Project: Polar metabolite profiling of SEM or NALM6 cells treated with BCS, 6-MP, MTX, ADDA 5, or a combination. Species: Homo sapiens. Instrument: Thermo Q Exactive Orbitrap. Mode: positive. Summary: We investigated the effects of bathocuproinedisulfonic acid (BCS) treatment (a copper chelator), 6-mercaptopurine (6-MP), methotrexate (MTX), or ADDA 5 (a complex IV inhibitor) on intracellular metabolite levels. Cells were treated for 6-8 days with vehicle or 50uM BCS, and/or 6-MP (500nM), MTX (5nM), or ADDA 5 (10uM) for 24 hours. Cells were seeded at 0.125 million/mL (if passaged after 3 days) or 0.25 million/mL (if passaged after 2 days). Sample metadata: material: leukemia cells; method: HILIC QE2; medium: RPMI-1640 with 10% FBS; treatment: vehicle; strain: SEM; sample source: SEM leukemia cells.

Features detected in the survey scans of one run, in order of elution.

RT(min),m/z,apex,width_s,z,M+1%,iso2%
2.92,476.076,1.2e5,10,-,-,-
2.94,190.061,5.9e5,15,-,-,-
2.94,351.065,2.8e5,29,-,-,-
2.94,180.066,2.6e5,22,-,-,-
2.94,352.059,2.3e5,40,-,-,-
2.94,229.082,2.0e5,10,-,-,-
2.94,419.016,2.0e5,21,-,-,-
2.94,175.050,1.8e5,12,-,-,-
2.94,222.087,1.8e5,35,-,-,-
2.96,113.071,7.1e5,10,-,-,-
2.96,285.071,2.8e5,28,-,-,-
2.96,150.068,1.6e5,16,-,-,-
2.96,252.098,1.6e5,12,-,-,-
2.99,355.063,9.5e5,16,1,22,-
2.99,118.050,4.6e5,15,-,-,-
2.99,128.051,3.4e5,12,-,-,-
2.99,120.048,2.9e5,16,-,-,-
2.99,226.071,2.2e5,60,-,-,-
2.99,126.066,2.1e5,7,-,-,-
2.99,89.071,2.0e5,13,-,-,-
2.99,373.076,2.0e5,16,-,-,-
2.99,343.039,1.8e5,21,-,-,-
3.01,304.299,8.3e5,28,1,25,-
3.01,269.077,6.0e5,35,-,-,-
3.01,371.108,4.3e5,32,-,-,-
3.01,355.005,4.2e5,31,-,-,-
3.01,80.021,3.7e5,13,-,-,-
3.01,74.060,3.4e5,18,-,-,-
3.01,157.035,3.3e5,12,-,-,-
3.01,332.331,2.9e5,35,-,-,-
3.01,152.082,2.8e5,27,-,-,-
3.01,299.123,2.0e5,47,-,-,-
3.01,394.070,1.5e5,15,-,-,-
3.01,256.082,1.2e5,16,-,-,-
3.04,211.071,7.6e5,31,-,-,-
3.04,129.075,7.1e5,13,-,-,-
3.04,79.023,4.9e5,13,-,-,-
3.04,162.103,4.0e5,21,-,-,-
3.04,210.087,2.1e5,35,-,-,-
3.04,391.074,1.9e5,24,-,-,-
3.04,266.077,1.8e5,19,-,-,-
3.04,173.035,1.7e5,12,-,-,-
3.04,761.991,1.6e5,25,-,-,-
3.04,385.087,1.5e5,24,-,-,-
3.06,289.055,4.5e5,21,-,-,-
3.06,378.999,1.7e5,6,-,-,-
3.06,263.103,1.6e5,7,-,-,-
3.06,281.140,1.4e5,19,-,-,-
3.09,323.033,1.2e6,24,1,16,-
3.09,363.025,1.1e6,21,-,-,-
3.09,114.055,8.8e5,19,-,-,-
3.09,240.080,4.8e5,25,-,-,-
3.09,167.095,4.6e5,48,-,-,-
3.09,576.089,4.6e5,44,-,-,-
3.09,212.103,4.4e5,40,-,-,-
3.09,207.124,2.0e5,21,-,-,-
3.09,288.108,1.6e5,10,-,-,-
3.11,194.045,6.4e5,19,-,-,-
3.11,228.098,4.7e5,19,-,-,-
3.11,180.113,4.5e5,22,-,-,-
3.11,294.108,4.4e5,32,-,-,-
3.11,307.038,4.1e5,22,-,-,-
3.11,324.017,3.3e5,27,-,-,-
3.11,188.128,3.1e5,16,-,-,-
3.11,298.139,2.5e5,34,-,-,-
3.11,124.112,2.0e5,21,-,-,-
3.11,164.144,1.8e5,80,-,-,-
3.11,364.059,1.4e5,19,-,-,-
3.14,297.108,1.1e6,59,1,23,-
3.14,253.082,6.1e5,35,-,-,-
3.14,124.039,4.1e5,34,-,-,-
3.14,451.026,3.3e5,29,-,-,-
3.14,246.097,3.0e5,26,-,-,-
3.14,365.095,2.5e5,39,-,-,-
3.14,216.050,1.8e5,7,-,-,-
3.14,246.170,1.8e5,19,-,-,-
3.14,242.077,1.7e5,9,-,-,-
3.16,170.118,6.8e5,22,-,-,-
3.16,112.039,5.1e5,16,-,-,-
3.16,130.050,5.0e5,31,-,-,-
3.16,324.064,4.1e5,46,-,-,-
3.16,296.124,4.1e5,73,-,-,-
3.16,142.123,3.1e5,28,-,-,-
3.16,184.108,2.7e5,22,-,-,-
3.16,289.103,2.7e5,35,-,-,-
3.16,284.088,2.3e5,13,-,-,-
3.16,178.050,2.2e5,63,-,-,-
3.16,270.116,1.6e5,38,-,-,-
3.16,86.060,1.5e5,29,-,-,-
3.16,367.059,1.2e5,15,-,-,-
3.19,185.045,5.3e5,19,-,-,-
3.19,257.113,4.2e5,39,-,-,-
3.19,335.085,4.0e5,13,-,-,-
3.19,132.066,3.8e5,16,-,-,-
3.19,168.011,3.0e5,16,-,-,-
3.19,255.109,1.9e5,13,-,-,-
3.19,543.092,1.8e5,18,-,-,-
3.21,418.070,5.9e5,25,-,-,-
3.21,437.166,2.5e5,34,-,-,-
3.21,376.059,1.2e5,12,-,-,-
